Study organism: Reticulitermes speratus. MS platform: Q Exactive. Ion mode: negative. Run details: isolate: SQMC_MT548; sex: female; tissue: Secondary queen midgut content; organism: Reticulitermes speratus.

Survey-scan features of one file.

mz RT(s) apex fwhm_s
475.810 904 1.5e4 42
325.906 905 2.7e4 18
453.857 905 1.3e4 16
572.790 907 1.8e4 9
296.948 907 1.4e4 168
343.893 907 1.3e4 21
424.909 907 1.3e4 11
574.276 909 3.8e4 9
311.852 912 1.7e4 52
434.893 912 1.5e4 31
466.817 912 1.5e4 22
421.841 912 1.4e4 45
440.791 912 1.3e4 20
458.861 914 2.2e4 17
364.887 914 1.4e4 52
402.938 914 1.3e4 35
325.862 916 1.5e4 35
416.880 916 1.4e4 37
339.838 916 1.4e4 12
508.874 917 1.6e4 67
307.937 917 1.5e4 76
414.912 917 1.3e4 16
426.838 917 1.3e4 31
410.934 917 1.3e4 31
430.885 919 1.7e4 29
412.865 919 1.5e4 34
608.810 919 1.4e4 13
305.917 919 1.3e4 61
416.832 921 1.6e4 12
296.900 921 1.4e4 52
343.124 924 1.9e4 58
537.818 924 1.6e4 42
444.910 924 1.5e4 21
410.811 924 1.5e4 13
268.972 924 1.3e4 63
342.825 925 1.3e4 14
254.926 926 2.2e4 42
533.806 926 1.9e4 19
271.971 926 1.8e4 24
408.860 926 1.7e4 60
334.950 926 1.4e4 62
391.852 926 1.4e4 22
358.819 926 1.4e4 53
425.863 928 1.8e4 11
703.263 930 1.9e4 30
443.865 930 1.6e4 29
408.894 932 1.4e4 17
469.865 933 1.4e4 23
349.867 935 2.3e4 32
492.804 935 1.6e4 90
657.256 935 1.5e4 8
446.905 936 2.0e4 81
488.879 936 1.5e4 37
290.010 936 1.3e4 21
416.846 938 3.7e4 20
469.780 938 3.5e4 11
498.783 938 2.9e4 16
511.791 938 2.3e4 19
434.894 938 2.1e4 19
550.798 938 2.1e4 139
437.814 938 2.1e4 19
311.851 938 1.7e4 34
459.332 939 1.7e4 37
308.927 941 1.4e4 16
236.929 943 2.4e4 14
494.823 943 1.7e4 26
316.875 943 1.5e4 13
453.857 943 1.4e4 14
325.853 943 1.3e4 26
546.840 944 2.1e4 45
261.851 944 1.5e4 24
295.043 946 1.5e4 13
572.789 948 1.5e4 35
485.839 948 1.4e4 13
409.868 948 1.4e4 46
374.846 949 2.3e4 24
289.937 949 2.0e4 33
387.893 949 1.5e4 130
533.806 949 1.5e4 13
242.176 949 1.4e4 15
416.880 949 1.3e4 19
521.845 951 1.8e4 15
408.894 951 1.5e4 16
540.821 952 2.2e4 34
376.891 952 1.9e4 42
445.831 952 1.6e4 102
324.923 952 1.5e4 16
338.887 952 1.4e4 18
325.862 952 1.3e4 16
292.958 952 1.3e4 48
260.932 954 1.8e4 85
391.852 954 1.6e4 16
566.772 954 1.3e4 13
447.923 956 1.3e4 14
488.878 958 1.8e4 15
342.825 958 1.6e4 21
401.882 958 1.6e4 11
364.887 958 1.4e4 33
430.885 958 1.4e4 37
341.880 958 1.3e4 70
476.829 958 1.3e4 10
660.709 959 2.0e4 14
295.916 959 1.4e4 24
410.935 959 1.4e4 30
378.867 959 1.3e4 13
599.320 960 3.8e4 11
406.847 960 1.8e4 108
378.907 960 1.4e4 18
410.812 960 1.3e4 37
466.817 962 2.1e4 13
488.808 962 1.9e4 28
518.832 962 1.8e4 31
273.881 962 1.7e4 218
302.943 962 1.6e4 224
379.877 962 1.5e4 13
459.804 962 1.5e4 13
298.914 962 1.4e4 16
523.849 962 1.4e4 49
326.852 963 2.1e4 31
450.845 963 1.8e4 24
469.865 963 1.8e4 57
520.776 963 1.5e4 42
425.864 965 1.8e4 16
601.794 965 1.6e4 16
321.904 965 1.6e4 58
490.808 967 1.7e4 18
340.968 967 1.3e4 10
521.810 969 2.2e4 76
792.896 969 1.8e4 20
294.885 969 1.6e4 110
291.874 969 1.4e4 44
460.857 969 1.4e4 24
394.839 974 2.1e4 10
440.791 974 1.4e4 10
495.844 974 1.3e4 22
401.882 976 1.6e4 46
370.931 976 1.6e4 55
330.908 976 1.5e4 8
330.886 976 1.4e4 8
446.831 976 1.3e4 26
348.895 977 1.8e4 32
310.880 977 1.7e4 50
346.924 977 1.7e4 73
521.845 977 1.5e4 54
391.852 977 1.4e4 69
547.154 977 1.4e4 10
400.909 977 1.3e4 44
377.844 981 3.2e4 26
592.836 981 1.3e4 16
271.228 982 3.9e4 14
342.117 982 2.4e4 29
280.908 982 1.4e4 40
262.911 984 2.9e4 12
327.955 984 1.5e4 25
300.962 986 1.5e4 43
492.855 986 1.4e4 24
307.937 987 2.1e4 9
488.878 987 1.8e4 31
340.907 987 1.6e4 136
518.831 987 1.5e4 24
374.895 989 1.5e4 50
529.803 993 2.6e4 14
434.893 993 2.4e4 25
498.784 993 2.2e4 53
421.842 993 2.1e4 34
358.819 993 1.6e4 28
572.790 993 1.5e4 24
363.904 993 1.3e4 17
384.054 993 1.3e4 12
384.862 994 1.4e4 49
494.823 994 1.3e4 37
378.867 994 1.3e4 20
534.804 996 2.0e4 25
385.833 996 1.9e4 31
450.844 996 1.8e4 10
334.865 996 1.5e4 22
409.867 996 1.4e4 25
394.840 996 1.3e4 15
440.840 996 1.3e4 18
337.952 997 1.9e4 12
344.979 997 1.5e4 61
408.860 997 1.5e4 22
364.887 999 1.6e4 21
321.904 1003 1.7e4 141
387.893 1003 1.5e4 88
453.857 1003 1.4e4 32
316.875 1004 1.4e4 15
521.810 1004 1.3e4 64
379.866 1006 2.3e4 68
331.231 1006 1.6e4 8
371.849 1007 2.2e4 61
417.855 1007 1.9e4 31
444.910 1007 1.8e4 20
434.871 1007 1.7e4 14
446.905 1007 1.7e4 78
472.904 1007 1.5e4 15
473.838 1007 1.5e4 21
480.170 1007 1.3e4 15
257.913 1007 1.3e4 67
391.872 1007 1.3e4 28
475.849 1009 2.1e4 112
539.823 1009 1.7e4 61
305.917 1009 1.5e4 64
300.902 1011 1.4e4 46
305.885 1011 1.3e4 21
305.860 1014 1.7e4 43
601.794 1014 1.3e4 16
474.834 1015 2.9e4 25
534.805 1015 1.9e4 13
434.164 1015 1.7e4 52
343.893 1015 1.5e4 48
523.775 1017 1.8e4 12
460.858 1017 1.6e4 13
450.844 1019 1.6e4 20
530.866 1019 1.4e4 93
369.860 1021 2.8e4 33
343.045 1021 1.5e4 37
248.918 1021 1.4e4 18
414.912 1021 1.4e4 86
394.840 1021 1.4e4 56
334.864 1021 1.3e4 21
409.867 1022 1.4e4 23
430.885 1022 1.3e4 43
316.896 1024 2.6e4 136
378.845 1024 1.3e4 21
523.849 1024 1.3e4 11
290.934 1024 1.3e4 48
703.262 1026 1.6e4 28
546.840 1026 1.4e4 68
535.806 1026 1.3e4 17
337.916 1026 1.3e4 40
475.810 1026 1.3e4 54
408.860 1027 1.3e4 10
521.773 1029 1.5e4 13
344.979 1029 1.5e4 23
348.870 1029 1.4e4 76
316.875 1029 1.3e4 22
502.858 1030 1.6e4 21
556.795 1030 1.6e4 43
416.832 1030 1.5e4 58
409.956 1030 1.4e4 55
495.844 1030 1.3e4 19
295.043 1030 1.3e4 22
348.843 1032 1.6e4 128
358.819 1032 1.3e4 27
292.958 1034 1.7e4 19
291.875 1034 1.3e4 73
496.157 1035 1.3e4 12
698.910 1039 1.6e4 35
492.854 1039 1.4e4 16
385.834 1039 1.3e4 57
226.961 1041 1.9e4 27
374.895 1041 1.8e4 49
434.164 1041 1.7e4 13
384.884 1041 1.6e4 55
442.882 1041 1.4e4 22
504.853 1041 1.3e4 13
504.391 1042 2.6e4 6
364.887 1042 1.4e4 45
357.061 1044 1.6e4 68
257.959 1045 2.8e4 16
377.867 1045 1.4e4 13
573.789 1045 1.3e4 14
602.793 1045 1.3e4 28
445.832 1047 1.5e4 81
366.886 1047 1.3e4 33
330.908 1047 1.3e4 47
466.816 1048 2.5e4 11
328.885 1048 2.2e4 61
488.809 1048 2.1e4 36
521.775 1048 1.9e4 13
450.845 1048 1.6e4 65
703.262 1048 1.5e4 8
490.807 1048 1.5e4 33
298.247 1048 1.4e4 18
520.776 1048 1.4e4 9
585.819 1048 1.3e4 11
410.812 1050 1.8e4 19
592.836 1050 1.5e4 69
420.891 1050 1.4e4 27
404.846 1051 3.4e4 7
534.804 1051 2.3e4 11
318.907 1051 2.2e4 16
498.784 1051 2.2e4 19
485.839 1051 1.9e4 29
300.004 1051 1.7e4 18
660.709 1053 1.8e4 13
489.283 1055 1.7e4 133
412.852 1055 1.3e4 20
501.858 1057 2.2e4 71
438.918 1057 1.7e4 17
318.891 1057 1.6e4 20
300.049 1057 1.6e4 128
257.993 1057 1.4e4 50
344.865 1057 1.3e4 49
353.896 1059 2.8e4 24
341.880 1059 1.7e4 53
425.863 1059 1.4e4 43
457.119 1061 1.7e4 18
230.986 1061 1.3e4 41
416.881 1061 1.3e4 40
720.446 1062 3.2e4 16
469.865 1062 1.8e4 133
550.798 1062 1.6e4 35
366.905 1064 1.9e4 8
391.872 1064 1.4e4 37
308.907 1064 1.3e4 50
443.865 1065 1.6e4 11
546.840 1065 1.5e4 15
488.809 1065 1.4e4 16
346.873 1065 1.3e4 41
442.883 1067 1.8e4 45
521.810 1067 1.5e4 18
350.913 1067 1.3e4 9
449.846 1068 3.0e4 21
323.910 1068 1.6e4 236
547.154 1068 1.3e4 16
518.832 1070 1.9e4 59
333.894 1070 1.8e4 29
542.821 1070 1.6e4 24
344.979 1070 1.3e4 39
539.823 1072 1.7e4 15
439.815 1073 1.6e4 27
379.137 1073 1.4e4 60
421.842 1073 1.3e4 14
300.962 1073 1.3e4 48
366.905 1075 2.3e4 25
377.867 1075 1.4e4 33
309.856 1077 3.0e4 38
440.791 1077 1.5e4 19
322.914 1077 1.3e4 12
453.857 1077 1.3e4 32
480.989 1080 1.6e4 86
546.840 1080 1.6e4 8
521.775 1080 1.5e4 21
523.849 1082 1.8e4 55
492.805 1082 1.6e4 58
633.397 1082 1.5e4 38
585.820 1084 1.4e4 10
472.904 1084 1.4e4 15
306.909 1085 1.6e4 41
340.907 1085 1.5e4 125
438.918 1085 1.5e4 65
473.838 1085 1.5e4 12
568.361 1087 4.0e4 17
703.262 1087 2.3e4 54
371.849 1087 1.5e4 9
315.050 1087 1.3e4 57
384.884 1090 1.7e4 38
366.886 1090 1.4e4 23
496.157 1092 1.5e4 32
337.952 1094 1.5e4 89
358.921 1095 2.6e4 70
521.213 1095 2.5e4 413
664.419 1095 1.9e4 51
276.995 1097 1.4e4 18
385.834 1097 1.3e4 31
358.819 1097 1.3e4 25
398.886 1098 1.4e4 16
556.794 1099 1.7e4 16
489.827 1099 1.6e4 84
400.836 1099 1.3e4 9
334.865 1099 1.3e4 21
608.809 1101 1.6e4 20
440.791 1101 1.6e4 61
220.986 1101 1.3e4 108
333.895 1103 1.6e4 23
278.987 1103 1.5e4 11
348.940 1103 1.3e4 186
434.893 1104 1.3e4 11
427.857 1106 2.0e4 31
446.905 1106 1.8e4 97
521.810 1106 1.7e4 21
475.811 1106 1.5e4 55
281.003 1106 1.3e4 65
445.831 1108 1.7e4 11
341.880 1108 1.3e4 36
348.913 1109 1.4e4 53
364.887 1109 1.3e4 14
572.790 1111 1.5e4 114
585.820 1111 1.3e4 17
344.979 1111 1.3e4 24
430.885 1112 1.6e4 53
392.869 1114 1.7e4 35
568.194 1114 1.6e4 8
698.911 1114 1.5e4 57
471.254 1115 2.5e4 8
490.178 1115 2.0e4 6
434.871 1115 1.7e4 85
336.880 1115 1.4e4 9
374.846 1115 1.4e4 52
336.858 1117 4.0e4 8
335.862 1117 3.5e4 11
349.867 1117 2.6e4 14
326.852 1117 1.9e4 30
437.814 1117 1.9e4 13
466.816 1117 1.6e4 13
348.843 1117 1.5e4 331
357.061 1117 1.3e4 19
453.821 1119 2.0e4 33
